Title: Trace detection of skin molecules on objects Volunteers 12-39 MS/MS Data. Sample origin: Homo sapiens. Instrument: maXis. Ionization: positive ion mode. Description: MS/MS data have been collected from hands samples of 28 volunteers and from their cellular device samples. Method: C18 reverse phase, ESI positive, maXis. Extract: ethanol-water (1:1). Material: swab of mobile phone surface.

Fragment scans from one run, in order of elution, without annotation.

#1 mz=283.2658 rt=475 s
(95.086 75)
(143.100 84)
(190.090 91)
(192.027 45)
(216.926 80)
(223.235 86)
(250.164 100)
(250.306 79)
(261.146 66)
(265.246 77)

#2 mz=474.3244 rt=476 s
(121.014 46)
(241.132 53)
(257.227 45)
(360.317 54)
(361.337 43)
(406.319 100)
(406.355 47)
(420.228 43)
(471.304 50)
(474.317 84)

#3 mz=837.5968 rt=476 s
(216.923 18)
(226.952 16)
(271.115 18)
(284.924 17)
(406.323 29)
(701.465 24)
(773.513 18)
(788.540 18)
(804.560 17)
(837.585 100)

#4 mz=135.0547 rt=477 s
(118.967 19)
(135.051 100)

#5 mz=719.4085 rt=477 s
(599.436 11)
(600.462 14)
(685.432 12)
(694.817 7)
(698.794 9)
(715.465 8)
(716.482 9)
(717.483 9)
(717.644 10)
(719.400 100)

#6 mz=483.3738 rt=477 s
(97.102 31)
(109.105 21)
(125.099 40)
(151.095 21)
(279.153 21)
(481.331 45)
(481.366 32)
(481.496 28)
(481.766 30)
(483.375 100)

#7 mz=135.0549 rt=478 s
(75.108 17)
(101.940 16)
(115.962 24)
(123.966 19)
(135.055 100)

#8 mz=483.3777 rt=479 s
(97.070 54)
(97.098 56)
(179.063 55)
(189.107 100)
(229.176 67)
(305.758 53)
(346.998 55)
(443.303 54)
(452.801 62)
(464.825 61)

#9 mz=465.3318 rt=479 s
(165.086 87)
(221.147 81)
(263.165 74)
(292.925 100)
(327.233 68)
(340.205 81)
(360.330 68)
(381.356 79)
(422.294 72)
(463.313 89)

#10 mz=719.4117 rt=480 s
(216.932 56)
(282.158 57)
(285.703 64)
(288.166 59)
(289.169 56)
(639.466 90)
(715.450 64)
(715.764 64)
(716.472 100)
(717.438 70)

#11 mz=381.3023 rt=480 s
(97.099 9)
(111.077 8)
(114.093 9)
(142.119 12)
(156.142 7)
(232.130 8)
(303.300 14)
(338.343 100)
(339.343 12)
(378.329 9)

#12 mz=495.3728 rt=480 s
(136.097 98)
(226.949 93)
(262.926 89)
(269.258 85)
(294.941 100)
(362.944 100)
(393.312 91)
(435.335 91)
(475.298 83)
(481.234 81)

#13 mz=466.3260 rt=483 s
(127.071 65)
(140.144 70)
(185.135 100)
(209.118 73)
(212.137 80)
(235.065 73)
(239.150 83)
(334.175 70)
(360.250 90)
(389.801 72)

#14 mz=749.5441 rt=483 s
(327.843 34)
(406.319 39)
(702.413 30)
(715.461 33)
(746.518 32)
(747.425 39)
(747.461 30)
(747.504 37)
(747.812 42)
(749.538 100)

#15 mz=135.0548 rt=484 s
(113.097 11)
(121.086 78)
(135.051 100)

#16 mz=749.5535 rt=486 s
(195.118 68)
(226.945 66)
(231.146 69)
(242.914 70)
(365.132 97)
(421.256 66)
(507.495 76)
(719.455 72)
(723.841 100)
(728.020 96)

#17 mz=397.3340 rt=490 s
(121.100 12)
(142.938 8)
(212.112 7)
(221.194 12)
(235.136 11)
(243.935 11)
(249.253 11)
(329.185 10)
(379.328 8)
(397.330 100)

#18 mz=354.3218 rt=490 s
(115.060 33)
(117.068 35)
(310.302 38)
(313.292 31)
(322.927 41)
(331.294 83)
(332.308 100)
(333.297 35)
(338.339 48)
(354.321 79)

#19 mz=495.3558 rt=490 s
(90.978 98)
(98.070 73)
(139.113 75)
(158.958 64)
(223.118 64)
(226.954 100)
(313.213 75)
(431.357 78)
(454.356 66)
(493.356 81)

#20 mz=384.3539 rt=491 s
(95.087 11)
(100.079 11)
(111.081 11)
(125.097 11)
(135.118 10)
(212.202 9)
(213.190 10)
(241.228 9)
(338.342 100)
(339.342 31)

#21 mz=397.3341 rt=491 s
(212.207 56)
(221.179 81)
(244.967 56)
(285.098 75)
(289.257 100)
(308.298 63)
(336.338 68)
(364.255 60)
(375.707 90)
(384.203 70)

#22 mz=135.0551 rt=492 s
(115.982 42)
(135.056 100)

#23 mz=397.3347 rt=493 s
(119.079 15)
(183.125 15)
(203.192 18)
(204.020 23)
(326.169 15)
(333.318 17)
(353.354 14)
(395.302 14)
(395.362 15)
(397.330 100)

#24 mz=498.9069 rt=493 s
(158.964 36)
(362.932 26)
(461.286 19)
(466.821 21)
(495.340 19)
(495.653 19)
(495.839 100)
(496.349 46)
(496.851 42)
(497.363 20)

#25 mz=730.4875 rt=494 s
(234.125 68)
(297.058 72)
(339.926 62)
(412.280 64)
(640.819 66)
(653.817 69)
(717.068 70)
(726.503 69)
(727.276 76)
(727.463 100)

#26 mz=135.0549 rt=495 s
(93.968 19)
(107.064 28)
(120.062 26)
(121.088 25)
(121.108 23)
(131.840 26)
(135.054 100)

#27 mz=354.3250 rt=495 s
(99.064 48)
(101.036 46)
(117.068 50)
(131.097 69)
(165.001 43)
(313.293 43)
(331.302 100)
(332.285 41)
(332.319 50)
(349.319 49)

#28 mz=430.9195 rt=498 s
(90.975 100)
(137.128 57)
(158.965 95)
(159.965 67)
(226.949 78)
(227.955 52)
(319.300 63)
(362.936 57)
(405.344 52)
(414.343 56)

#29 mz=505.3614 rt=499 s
(243.177 100)
(277.186 84)
(313.303 72)
(438.826 78)
(463.342 67)
(472.284 67)
(503.272 78)
(503.323 86)
(503.357 72)
(503.426 71)

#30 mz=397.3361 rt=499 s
(90.981 76)
(144.985 44)
(153.995 54)
(215.178 50)
(233.082 53)
(259.240 51)
(299.079 49)
(329.246 100)
(330.243 39)
(352.338 54)
